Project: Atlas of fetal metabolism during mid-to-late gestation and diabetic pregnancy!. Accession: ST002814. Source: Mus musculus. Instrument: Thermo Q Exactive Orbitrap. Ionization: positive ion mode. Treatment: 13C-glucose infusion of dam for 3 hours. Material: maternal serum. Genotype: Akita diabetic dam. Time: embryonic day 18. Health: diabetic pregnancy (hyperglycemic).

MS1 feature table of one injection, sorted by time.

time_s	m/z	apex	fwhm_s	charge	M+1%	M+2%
316	134.158	6.1e4	34	-	-	-
316	138.072	5.3e4	28	-	-	-
316	428.178	5.2e4	12	-	-	-
316	232.117	4.9e4	30	-	-	-
316	138.060	4.1e4	21	-	-	-
316	571.057	4.0e4	15	-	-	-
316	412.183	3.9e4	18	-	-	-
316	616.227	3.8e4	12	-	-	-
316	361.219	3.7e4	13	-	-	-
316	543.233	3.4e4	18	-	-	-
316	786.596	3.0e4	28	-	-	-
316	184.060	2.8e4	49	-	-	-
316	467.248	2.5e4	12	-	-	-
319	261.084	3.4e5	18	-	-	-
319	261.143	2.4e5	27	1	19	-
319	162.112	2.4e5	30	-	-	-
319	201.082	1.9e5	24	-	-	-
319	157.060	1.8e5	27	-	-	-
319	232.094	1.7e5	18	-	-	-
319	201.062	1.4e5	21	-	-	-
319	184.071	1.2e5	22	-	-	-
319	146.027	1.1e5	105	-	-	-
319	295.128	1.0e5	27	-	-	-
319	532.190	9.4e4	15	-	-	-
319	540.176	9.4e4	15	-	-	-
319	347.120	9.0e4	13	-	-	-
319	410.122	7.3e4	18	-	-	-
319	325.209	6.8e4	28	-	-	-
319	509.040	5.9e4	30	-	-	-
319	205.062	5.8e4	31	-	-	-
319	605.185	5.4e4	15	-	-	-
319	461.187	5.3e4	18	-	-	-
319	612.174	5.0e4	13	-	-	-
319	457.263	4.2e4	25	-	-	-
319	182.048	3.9e4	18	-	-	-
319	307.186	3.8e4	25	-	-	-
319	161.092	3.2e4	106	-	-	-
319	266.101	3.1e4	15	-	-	-
319	838.200	2.5e4	30	-	-	-
319	759.569	2.5e4	30	-	-	-
323	371.156	2.6e5	27	1	13	-
323	222.096	2.5e5	36	1	12	-
323	239.007	2.4e5	30	-	-	-
323	409.081	2.4e5	21	1	11	-
323	279.028	2.3e5	24	-	-	-
323	119.070	1.8e5	24	-	-	-
323	147.112	1.3e5	30	-	-	-
323	439.051	1.2e5	24	-	-	-
323	263.123	1.0e5	30	-	-	-
323	165.031	9.3e4	21	-	-	-
323	412.138	8.8e4	21	-	-	-
323	101.060	8.6e4	21	-	-	-
323	82.989	7.8e4	24	-	-	-
323	246.109	6.8e4	18	-	-	-
323	192.112	6.7e4	18	-	-	-
323	322.051	6.6e4	24	-	-	-
323	443.052	6.1e4	12	-	-	-
323	430.067	5.9e4	24	-	-	-
323	192.086	5.7e4	27	-	-	-
323	483.044	4.8e4	18	-	-	-
323	382.091	4.7e4	18	-	-	-
323	130.061	4.6e4	27	-	-	-
323	320.109	4.5e4	15	-	-	-
323	634.164	4.4e4	24	-	-	-
323	447.037	4.4e4	18	-	-	-
323	195.087	4.1e4	46	-	-	-
323	512.144	4.1e4	21	-	-	-
323	642.150	4.0e4	18	-	-	-
323	469.048	4.0e4	12	-	-	-
323	630.111	3.9e4	18	-	-	-
323	183.041	3.7e4	18	-	-	-
323	192.050	3.5e4	33	-	-	-
323	293.097	3.5e4	15	-	-	-
323	455.179	3.4e4	24	-	-	-
323	245.112	3.3e4	55	-	-	-
323	450.094	2.9e4	27	-	-	-
323	155.106	2.8e4	43	-	-	-
326	444.136	3.9e5	24	1	17	-
326	623.123	2.3e5	24	1	18	-
326	431.063	2.3e5	24	-	-	-
326	204.086	2.1e5	36	-	-	-
326	201.021	2.0e5	27	-	-	-
326	201.126	1.9e5	21	-	-	-
326	201.042	1.7e5	21	-	-	-
326	816.219	1.5e5	30	1	45	-
326	194.048	1.4e5	24	-	-	-
326	201.044	1.3e5	21	-	-	-
326	501.054	9.2e4	30	-	-	-
326	304.174	8.7e4	27	-	-	-
326	288.190	7.0e4	55	-	-	-
326	408.086	6.6e4	18	-	-	-
326	335.222	6.5e4	24	-	-	-
326	193.118	6.2e4	18	-	-	-
326	653.090	6.1e4	27	-	-	-
326	454.274	6.0e4	21	-	-	-
326	275.675	5.3e4	15	-	-	-
326	201.012	4.7e4	15	-	-	-
326	104.059	4.1e4	24	-	-	-
326	287.014	3.1e4	18	-	-	-
326	168.068	2.7e4	49	-	-	-
